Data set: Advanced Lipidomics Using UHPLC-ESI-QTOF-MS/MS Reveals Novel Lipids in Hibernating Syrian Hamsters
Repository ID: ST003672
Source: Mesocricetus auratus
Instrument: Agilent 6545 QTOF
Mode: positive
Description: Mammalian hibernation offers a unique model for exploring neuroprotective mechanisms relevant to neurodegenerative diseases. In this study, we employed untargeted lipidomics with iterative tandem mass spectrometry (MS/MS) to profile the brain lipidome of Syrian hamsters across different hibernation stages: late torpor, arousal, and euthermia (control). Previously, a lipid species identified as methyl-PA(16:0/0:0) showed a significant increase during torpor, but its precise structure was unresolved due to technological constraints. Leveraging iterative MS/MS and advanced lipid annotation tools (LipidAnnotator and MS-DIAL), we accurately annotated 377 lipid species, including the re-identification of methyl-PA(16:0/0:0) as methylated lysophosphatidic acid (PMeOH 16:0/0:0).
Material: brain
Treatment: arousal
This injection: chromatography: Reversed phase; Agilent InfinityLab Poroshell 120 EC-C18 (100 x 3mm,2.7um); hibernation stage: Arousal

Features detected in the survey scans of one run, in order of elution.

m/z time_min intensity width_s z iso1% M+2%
483.379 2.81 2.6e3 23 - - -
324.290 2.81 2.1e3 5 - - -
382.341 2.81 1.6e3 5 - - -
626.305 2.81 1.5e3 4 - - -
640.320 2.81 1.4e3 4 - - -
365.287 2.81 1.3e3 4 - - -
405.333 2.81 1.1e3 5 - - -
370.272 2.81 8.8e2 5 - - -
662.302 2.81 7.4e2 4 - - -
578.345 2.83 2.7e3 7 1 33 -
572.370 2.83 2.4e3 5 1 39 -
333.243 2.83 1.8e3 4 - - -
666.434 2.83 1.7e3 7 1 45 -
560.333 2.83 1.0e3 10 - - -
529.385 2.83 9.0e2 10 - - -
325.286 2.85 2.5e3 8 - - -
383.337 2.85 2.1e3 8 1 34 -
632.316 2.85 2.1e3 6 1 37 -
638.435 2.85 1.6e3 5 - - -
499.410 2.85 1.5e3 6 - - -
648.350 2.85 1.3e3 7 - - -
592.325 2.85 9.9e2 7 - - -
414.356 2.85 8.5e2 7 - - -
583.325 2.86 6.1e3 4 1 35 -
660.422 2.86 4.3e3 5 1 37 -
508.303 2.86 2.9e3 5 1 32 -
623.317 2.86 2.2e3 4 - - -
601.333 2.86 1.3e3 4 - - -
624.349 2.86 1.2e3 8 - - -
645.298 2.86 1.1e3 4 - - -
730.393 2.86 9.6e2 9 - - -
357.243 2.86 9.0e2 4 - - -
644.230 2.86 7.7e2 4 - - -
447.310 2.86 7.3e2 18 - - -
524.272 2.88 6.1e3 6 1 30 -
566.344 2.88 1.5e3 7 - - -
606.275 2.88 1.4e3 6 - - -
462.293 2.88 1.2e3 8 - - -
538.361 2.88 1.1e3 5 - - -
712.219 2.88 1.1e3 6 - - -
692.449 2.88 9.4e2 15 - - -
410.324 2.88 9.3e2 26 - - -
324.228 2.88 7.3e2 59 - - -
323.270 2.90 2.0e3 7 - - -
622.372 2.90 1.1e3 8 - - -
548.296 2.91 4.7e3 5 1 25 -
552.307 2.91 2.8e3 5 - - -
570.278 2.91 2.3e3 5 - - -
484.382 2.91 1.4e3 23 - - -
592.260 2.91 1.4e3 5 - - -
608.356 2.91 1.0e3 8 - - -
574.288 2.91 9.0e2 4 - - -
510.356 2.93 3.0e3 5 - - -
435.284 2.93 2.0e3 4 - - -
651.442 2.93 1.9e3 16 - - -
493.340 2.93 1.7e3 4 - - -
299.270 2.93 9.0e2 4 - - -
731.423 2.93 7.2e2 4 - - -
604.361 2.95 3.6e3 5 1 32 -
680.448 2.95 1.6e3 5 1 46 -
256.264 2.95 7.8e2 5 - - -
393.313 2.95 7.3e2 6 - - -
491.384 2.96 5.3e3 7 1 38 -
425.266 2.96 4.7e3 5 1 29 -
433.331 2.96 4.3e3 8 1 31 -
420.311 2.96 4.2e3 5 1 31 -
282.279 2.96 1.9e3 7 - - -
441.240 2.96 1.2e3 4 - - -
451.364 2.96 8.6e2 13 - - -
455.313 2.98 5.7e3 7 1 30 -
624.386 2.98 1.8e3 6 - - -
391.305 2.98 1.5e3 5 - - -
431.349 2.98 1.4e3 6 1 34 -
427.380 2.98 1.1e3 7 - - -
536.334 2.98 9.9e2 8 - - -
415.320 3.00 2.0e3 7 - - -
672.422 3.00 1.4e3 6 - - -
309.289 3.00 1.1e3 4 - - -
461.360 3.01 4.8e3 5 1 34 -
457.319 3.01 3.6e3 12 1 29 -
403.306 3.01 1.9e3 4 - - -
548.370 3.01 1.6e3 5 1 36 -
369.313 3.01 9.4e2 13 - - -
475.388 3.03 1.9e3 6 1 42 -
417.337 3.03 1.8e3 6 - - -
592.361 3.03 1.2e3 15 - - -
682.406 3.03 8.5e2 6 - - -
552.330 3.03 8.4e2 6 - - -
636.387 3.03 7.9e2 9 - - -
510.355 3.05 5.1e3 5 1 27 -
506.324 3.05 2.4e3 14 1 29 -
654.364 3.05 1.1e3 7 - - -
401.266 3.06 3.6e3 5 - - -
428.383 3.06 3.5e3 5 - - -
419.301 3.06 2.7e3 4 - - -
694.464 3.06 2.4e3 6 1 47 -
638.366 3.06 2.2e3 6 1 32 -
396.310 3.06 2.0e3 6 - - -
431.313 3.06 1.3e3 6 - - -
441.283 3.06 1.1e3 5 - - -
548.335 3.06 1.0e3 5 - - -
482.361 3.06 8.1e2 5 - - -
650.438 3.08 5.0e3 18 - - -
477.355 3.08 3.0e3 5 1 33 -
460.280 3.08 2.3e3 5 - - -
379.288 3.08 1.5e3 7 - - -
676.453 3.08 1.2e3 15 - - -
482.263 3.08 1.1e3 4 - - -
426.365 3.08 9.3e2 20 - - -
397.308 3.08 8.7e2 10 - - -
427.357 3.08 7.9e2 6 - - -
676.382 3.10 5.4e3 5 1 39 -
566.345 3.10 2.7e3 5 1 43 -
580.361 3.10 2.5e3 5 1 28 -
630.376 3.10 1.9e3 5 1 35 -
345.279 3.10 1.4e3 10 1 37 -
552.366 3.10 1.3e3 6 - - -
600.366 3.10 1.2e3 6 1 41 -
698.364 3.10 1.2e3 6 1 42 -
494.324 3.10 8.9e2 6 - - -
383.215 3.10 8.3e2 4 - - -
211.144 3.10 8.3e2 18 - - -
602.344 3.10 7.7e2 4 - - -
430.293 3.10 7.2e2 86 - - -
618.376 3.11 3.2e3 5 1 39 -
506.361 3.11 1.3e3 4 - - -
680.414 3.11 9.8e2 6 - - -
632.391 3.11 9.8e2 7 - - -
562.350 3.13 1.9e3 7 1 44 -
694.429 3.13 1.6e3 5 - - -
468.308 3.13 1.5e3 4 - - -
544.340 3.13 1.3e3 6 - - -
602.390 3.13 1.1e3 5 - - -
422.349 3.13 7.4e2 4 - - -
686.439 3.15 3.0e3 6 1 47 -
519.401 3.15 1.4e3 6 - - -
902.502 3.15 8.6e2 31 - - -
884.523 3.15 7.4e2 8 - - -
308.295 3.16 2.2e3 7 1 32 -
286.274 3.18 4.0e3 4 - - -
765.418 3.18 1.4e3 5 - - -
879.541 3.18 1.4e3 34 1 65 -
269.259 3.18 1.1e3 4 - - -
348.288 3.18 9.0e2 6 - - -
536.372 3.18 9.0e2 4 - - -
358.343 3.20 3.2e3 5 - - -
652.382 3.20 1.5e3 8 1 55 -
350.305 3.20 1.0e3 8 - - -
508.379 3.20 7.6e2 5 - - -
313.283 3.20 7.1e2 4 - - -
435.285 3.21 2.8e3 6 - - -
511.351 3.21 2.1e3 4 - - -
396.347 3.21 1.7e3 5 - - -
920.513 3.21 1.2e3 36 - - -
486.295 3.23 4.5e3 6 1 36 -
380.337 3.23 2.1e3 118 - - -
508.277 3.23 2.0e3 6 - - -
652.415 3.23 1.8e3 9 1 37 -
408.311 3.23 8.9e2 20 - - -
638.401 3.23 8.4e2 4 - - -
644.392 3.25 2.7e3 6 1 40 -
413.338 3.25 1.2e3 18 - - -
676.416 3.25 1.2e3 4 - - -
746.460 3.25 9.3e2 9 - - -
662.404 3.25 8.5e2 27 - - -
251.185 3.25 8.2e2 20 - - -
417.336 3.26 2.4e3 5 - - -
588.366 3.26 1.8e3 5 - - -
760.475 3.26 1.7e3 5 - - -
592.396 3.26 8.9e2 16 - - -
690.399 3.26 8.4e2 10 - - -
128.107 3.28 6.6e3 388 - - -
430.389 3.28 6.2e3 96 - - -
546.353 3.28 2.4e3 7 - - -
409.230 3.28 2.0e3 5 - - -
848.559 3.28 1.9e3 12 1 34 -
582.424 3.28 1.6e3 4 - - -
664.453 3.28 1.5e3 27 - - -
388.317 3.28 1.4e3 158 - - -
327.226 3.28 1.2e3 5 - - -
412.389 3.28 1.2e3 7 - - -
886.539 3.28 1.0e3 53 1 47 -
664.420 3.28 1.0e3 5 1 52 -
596.356 3.28 9.8e2 5 - - -
355.368 3.28 7.2e2 132 - - -
156.138 3.30 4.3e3 386 - - -
423.337 3.30 3.0e3 26 - - -
429.289 3.30 2.6e3 11 - - -
150.113 3.30 2.2e3 199 - - -
844.529 3.30 2.1e3 23 1 46 -
850.578 3.30 1.6e3 26 1 75 -
366.311 3.30 1.5e3 8 - - -
904.549 3.30 1.2e3 35 1 43 54
610.371 3.30 1.2e3 7 - - -
532.340 3.30 1.1e3 4 - - -
902.532 3.30 1.0e3 61 - - -
444.309 3.30 9.3e2 22 - - -
486.389 3.30 7.8e2 12 - - -
630.374 3.30 7.2e2 7 - - -
427.303 3.31 1.8e3 6 - - -
387.312 3.31 1.5e3 4 - - -
688.452 3.31 1.4e3 5 - - -
541.450 3.31 1.4e3 105 - - -
422.348 3.31 8.7e2 6 - - -
678.395 3.31 8.2e2 22 - - -
415.320 3.33 5.6e3 6 1 36 -
455.313 3.33 3.2e3 4 - - -
397.310 3.33 2.0e3 5 - - -
704.413 3.33 1.2e3 6 - - -
480.307 3.33 7.6e2 4 - - -
840.557 3.33 7.3e2 13 - - -
862.540 3.35 2.0e3 28 - - -
439.382 3.35 1.9e3 174 - - -
864.553 3.35 9.8e2 30 - - -
718.429 3.36 2.1e3 5 1 39 -
348.287 3.36 2.1e3 5 - - -
295.274 3.36 1.8e3 6 - - -
566.381 3.36 1.6e3 4 - - -
590.382 3.36 1.3e3 12 - - -
349.289 3.36 9.3e2 4 - - -
622.374 3.36 8.5e2 10 - - -
397.353 3.38 3.3e3 6 1 23 -
878.538 3.38 2.5e3 35 - - -
834.584 3.38 2.2e3 18 1 52 26
474.390 3.38 2.0e3 5 1 49 -
497.424 3.38 1.7e3 70 - - -
504.307 3.38 1.6e3 4 - - -
339.300 3.38 1.5e3 5 - - -
818.589 3.38 1.4e3 8 - - -
904.516 3.38 1.1e3 58 - - -
666.395 3.38 8.0e2 7 - - -
550.387 3.40 5.9e3 5 1 37 -
614.380 3.40 1.9e3 6 - - -
370.368 3.40 1.6e3 6 1 37 -
728.447 3.40 9.2e2 4 - - -
640.391 3.40 8.5e2 4 - - -
353.266 3.41 5.4e3 4 - - -
313.274 3.41 1.8e3 6 - - -
331.285 3.41 1.6e3 4 - - -
369.240 3.41 1.3e3 4 - - -
932.512 3.41 8.1e2 73 - - -
868.497 3.41 7.8e2 77 - - -
151.096 3.43 1.7e3 93 - - -
377.329 3.43 1.6e3 104 - - -
602.380 3.43 1.3e3 5 - - -
624.352 3.43 1.2e3 5 - - -
592.361 3.43 1.2e3 5 - - -
820.501 3.43 9.7e2 36 - - -
844.496 3.43 9.4e2 15 - - -
370.295 3.43 8.9e2 5 - - -
548.335 3.45 5.8e3 5 1 30 -
606.387 3.45 4.3e3 6 1 35 -
860.526 3.45 2.5e3 7 1 40 -
742.464 3.45 1.8e3 5 1 48 -
636.388 3.45 1.7e3 9 1 40 -
558.355 3.45 1.2e3 5 - - -
620.355 3.45 1.2e3 7 - - -
532.338 3.45 1.1e3 4 - - -
435.378 3.45 1.1e3 76 - - -
654.397 3.45 1.0e3 4 - - -
377.267 3.45 7.3e2 4 - - -
392.328 3.46 4.4e3 8 1 34 -
618.376 3.46 3.6e3 6 1 39 -
604.360 3.46 3.6e3 6 1 34 -
700.455 3.46 3.1e3 4 1 43 -
286.274 3.46 2.5e3 6 - - -
628.357 3.46 2.0e3 5 - - -
344.315 3.46 1.8e3 4 - - -
716.414 3.46 1.3e3 8 - - -
650.402 3.46 1.1e3 12 - - -
638.367 3.46 1.0e3 5 - - -
863.542 3.46 1.0e3 32 - - -
676.380 3.46 9.3e2 6 - - -
690.395 3.46 8.7e2 11 - - -
541.420 3.46 7.9e2 11 - - -
438.379 3.48 5.6e3 292 - - -
552.303 3.48 4.2e3 5 1 28 -
602.343 3.48 1.9e3 6 - - -
490.374 3.48 1.7e3 10 - - -
367.322 3.48 1.7e3 6 - - -
686.403 3.48 1.3e3 7 - - -
638.402 3.48 9.0e2 15 - - -
634.408 3.48 7.7e2 13 - - -
629.501 3.48 7.4e2 126 - - -
562.350 3.50 3.4e3 6 1 39 -
620.402 3.50 2.9e3 5 1 39 -
495.329 3.50 1.8e3 5 - - -
531.401 3.50 1.6e3 7 - - -
385.352 3.50 1.2e3 9 - - -
648.423 3.50 1.2e3 9 - - -
285.335 3.50 8.8e2 194 - - -
842.516 3.51 1.7e3 8 1 42 -
350.326 3.51 1.2e3 137 - - -
396.382 3.51 9.3e2 7 - - -
383.328 3.53 2.7e3 7 1 28 -
700.419 3.53 1.3e3 5 - - -
702.435 3.53 1.1e3 10 - - -
312.362 3.53 1.0e3 103 - - -
702.469 3.53 8.4e2 6 - - -
864.533 3.53 8.2e2 8 - - -
808.534 3.53 8.1e2 6 - - -
348.311 3.55 6.5e3 5 - - -
691.529 3.55 5.3e3 5 1 35 11
628.397 3.55 3.8e3 5 1 42 -
435.266 3.55 2.4e3 38 1 22 -
726.603 3.55 2.3e3 6 - - -
608.291 3.55 2.2e3 5 - - -
239.237 3.55 2.0e3 4 - - -
540.378 3.55 2.0e3 4 - - -
464.314 3.55 2.0e3 5 - - -
429.253 3.55 1.9e3 5 - - -
327.302 3.55 1.5e3 8 - - -
690.531 3.55 1.5e3 4 - - -
333.299 3.55 1.3e3 16 - - -
541.391 3.55 1.1e3 8 - - -
833.570 3.55 9.8e2 34 - - -
325.284 3.55 9.5e2 4 - - -
280.264 3.55 9.0e2 9 - - -
568.276 3.55 8.6e2 4 - - -
749.476 3.56 2.7e3 5 1 48 -
714.236 3.56 1.5e3 4 - - -
572.369 3.56 1.3e3 4 - - -
658.408 3.56 1.2e3 6 - - -
548.271 3.56 1.1e3 4 - - -
791.561 3.56 8.4e2 13 - - -
157.140 3.56 8.2e2 115 - - -
369.240 3.58 4.2e3 7 1 27 -
683.543 3.58 3.1e3 6 1 46 -
483.408 3.58 2.2e3 118 - - -
437.304 3.58 1.4e3 4 - - -
726.469 3.58 1.0e3 4 - - -
636.423 3.60 2.0e3 5 - - -
644.392 3.60 1.6e3 7 1 48 -
822.546 3.60 1.5e3 26 1 51 -
666.430 3.60 8.0e2 8 - - -
571.430 3.60 7.6e2 6 - - -
283.274 3.61 2.4e3 4 - - -
584.473 3.61 2.2e3 142 - - -
373.354 3.61 1.7e3 4 - - -
470.399 3.63 5.6e3 8 1 38 -
195.122 3.63 2.9e3 384 - - -
650.438 3.63 2.3e3 11 1 36 -
536.334 3.63 1.2e3 4 - - -
844.497 3.63 1.2e3 15 1 52 -
674.439 3.65 5.0e3 5 1 43 -
496.421 3.65 4.1e3 135 - - -
688.455 3.65 2.0e3 5 1 40 -
552.304 3.65 1.6e3 6 - - -
393.320 3.65 1.4e3 4 - - -
530.321 3.66 3.4e3 5 1 31 -
540.446 3.66 3.2e3 132 - - -
789.545 3.66 9.3e2 12 - - -
624.387 3.66 8.8e2 4 - - -
792.538 3.66 8.4e2 9 - - -
594.377 3.68 3.1e3 6 1 34 -
628.499 3.68 1.6e3 128 - - -
684.422 3.68 1.1e3 6 - - -
379.282 3.70 4.9e3 5 1 29 -
450.355 3.70 4.0e3 4 1 29 -
523.411 3.70 1.7e3 6 1 46 -
455.313 3.70 1.4e3 10 - - -
433.331 3.70 9.3e2 15 - - -
608.392 3.71 3.3e3 8 - - -
550.350 3.71 1.4e3 5 - - -
532.338 3.71 1.4e3 6 - - -
590.388 3.71 1.2e3 8 - - -
831.521 3.71 7.6e2 16 - - -
252.159 3.71 7.6e2 79 - - -
534.355 3.73 3.4e3 5 1 26 -
646.408 3.73 2.2e3 5 - - -
654.375 3.73 1.2e3 4 - - -
339.299 3.73 9.9e2 6 - - -
408.309 3.73 9.7e2 11 - - -
588.365 3.73 9.5e2 11 - - -
872.561 3.73 9.2e2 7 - - -
620.392 3.73 8.2e2 7 - - -
849.564 3.73 7.3e2 31 - - -
391.350 3.75 1.8e3 132 - - -
602.381 3.75 1.0e3 6 - - -
615.485 3.75 9.9e2 85 - - -
630.413 3.75 9.5e2 7 - - -
849.557 3.75 7.3e2 11 - - -
309.290 3.76 1.7e3 4 - - -
399.366 3.76 1.6e3 5 - - -
388.394 3.78 3.3e3 107 1 39 -
846.513 3.78 2.3e3 28 - - -
564.363 3.78 2.2e3 7 - - -
327.301 3.78 1.3e3 5 - - -
381.311 3.78 1.1e3 9 - - -
546.355 3.78 9.4e2 6 - - -
452.394 3.80 4.4e3 131 1 34 -
405.368 3.80 1.4e3 71 - - -
870.511 3.80 1.4e3 60 1 53 -
678.471 3.80 1.2e3 16 1 50 -
804.534 3.80 9.8e2 19 1 62 -
888.523 3.81 1.4e3 61 1 59 -
872.529 3.81 1.1e3 11 1 55 -
242.284 3.81 8.9e2 231 - - -
131.162 3.81 7.2e2 14 - - -
794.528 3.81 7.1e2 6 - - -
